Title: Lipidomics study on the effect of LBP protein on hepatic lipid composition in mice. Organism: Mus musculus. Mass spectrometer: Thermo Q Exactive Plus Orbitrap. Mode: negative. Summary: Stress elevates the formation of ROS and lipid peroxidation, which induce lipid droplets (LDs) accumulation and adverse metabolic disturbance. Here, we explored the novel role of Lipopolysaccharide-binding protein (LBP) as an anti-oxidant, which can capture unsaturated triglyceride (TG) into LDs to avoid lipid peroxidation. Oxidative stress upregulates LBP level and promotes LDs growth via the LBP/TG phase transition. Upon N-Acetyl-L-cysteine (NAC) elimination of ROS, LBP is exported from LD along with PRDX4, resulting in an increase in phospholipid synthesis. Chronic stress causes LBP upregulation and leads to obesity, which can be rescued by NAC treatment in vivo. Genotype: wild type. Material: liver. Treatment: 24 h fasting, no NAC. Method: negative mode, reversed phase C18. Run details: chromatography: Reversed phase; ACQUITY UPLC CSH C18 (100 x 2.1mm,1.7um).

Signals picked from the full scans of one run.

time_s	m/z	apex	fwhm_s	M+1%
201	233.9356	1.4e5	14	-
201	461.2009	1.3e5	14	39
201	293.2123	1.2e5	23	-
201	396.2440	1.2e5	13	-
201	681.4915	1.2e5	9	-
201	441.2080	1.0e5	12	-
201	477.2836	8.8e4	17	-
201	676.3061	8.2e4	21	-
201	637.3543	7.2e4	13	-
201	371.9009	7.0e4	17	-
201	862.5087	6.9e4	11	-
202	708.4883	6.8e5	12	50
202	532.3021	4.5e5	12	30
202	490.3301	2.9e5	9	29
202	468.1705	2.7e5	13	-
202	384.9353	2.0e5	34	-
202	508.8764	1.9e5	19	-
202	752.4511	1.4e5	11	-
202	600.2901	1.4e5	11	-
202	393.8935	1.3e5	13	-
202	221.1543	1.3e5	42	-
202	294.9532	1.3e5	19	-
202	422.1619	1.2e5	18	-
202	328.9036	1.1e5	31	-
202	418.3329	1.0e5	11	-
202	520.9098	9.2e4	34	-
202	655.4752	8.7e4	12	-
202	297.1530	7.9e4	16	-
202	221.9024	7.7e4	12	-
202	344.1353	6.6e4	15	-
202	267.1965	5.9e4	15	-
202	340.2031	5.7e4	5	-
204	378.9184	5.7e5	31	-
204	422.2701	3.7e5	8	35
204	316.9477	3.0e5	31	-
204	514.8933	2.9e5	33	-
204	440.8888	2.3e5	31	-
204	534.1542	2.3e5	18	-
204	565.3599	2.0e5	12	-
204	226.9657	1.9e5	17	-
204	396.8907	1.7e5	30	-
204	347.2203	1.7e5	14	-
204	338.1973	1.3e5	21	-
204	371.2409	1.3e5	17	-
204	576.8648	1.2e5	19	-
204	522.1957	8.8e4	11	-
204	530.8671	8.6e4	32	-
204	725.4257	8.5e4	12	-
204	527.4435	8.4e4	7	-
204	442.3324	8.1e4	7	-
204	649.3905	7.7e4	7	-
204	257.9189	7.3e4	21	-
204	613.1536	6.6e4	11	-
204	464.8785	6.3e4	20	-
204	441.1188	6.0e4	13	-
204	400.2886	6.0e4	8	-
204	808.4769	5.7e4	9	-
204	491.3584	5.6e4	16	-
205	470.2888	4.6e5	8	35
205	248.9610	3.2e5	30	-
205	457.1134	2.1e5	21	25
205	372.2547	1.8e5	11	-
205	455.1126	1.6e5	18	-
205	582.8810	1.3e5	17	-
205	478.3327	1.2e5	8	-
205	692.6204	1.2e5	17	-
205	812.5076	8.1e4	20	-
205	637.5228	7.4e4	7	-
205	524.8492	7.3e4	11	-
205	325.9063	6.8e4	14	-
205	663.5360	6.6e4	5	-
205	644.8516	5.9e4	8	-
205	588.8976	5.8e4	10	-
205	277.1444	5.6e4	15	-
206	466.3307	7.9e5	11	23
206	340.2855	4.5e5	11	26
206	454.1134	1.5e5	21	-
206	414.1268	1.3e5	24	-
206	367.2467	1.0e5	8	-
206	439.8885	7.2e4	13	-
206	322.8866	6.8e4	15	-
208	562.3132	2.3e5	15	-
208	277.1226	1.6e5	14	-
208	449.2698	1.3e5	12	-
208	448.3045	9.5e4	11	-
208	630.3010	9.2e4	11	-
209	515.3523	4.9e5	10	31
209	551.3293	3.0e5	11	34
209	499.4118	1.0e5	8	-
209	361.1632	7.6e4	21	-
209	311.2016	7.3e4	35	-
209	698.2876	5.7e4	8	-
210	341.1424	2.3e5	11	-
210	706.3896	1.2e5	13	34
210	398.2397	9.4e4	10	-
210	744.4231	9.0e4	11	45
210	620.3761	6.2e4	7	-
212	708.4069	6.2e5	10	54
212	692.4116	3.0e5	8	54
212	578.3485	1.4e5	15	-
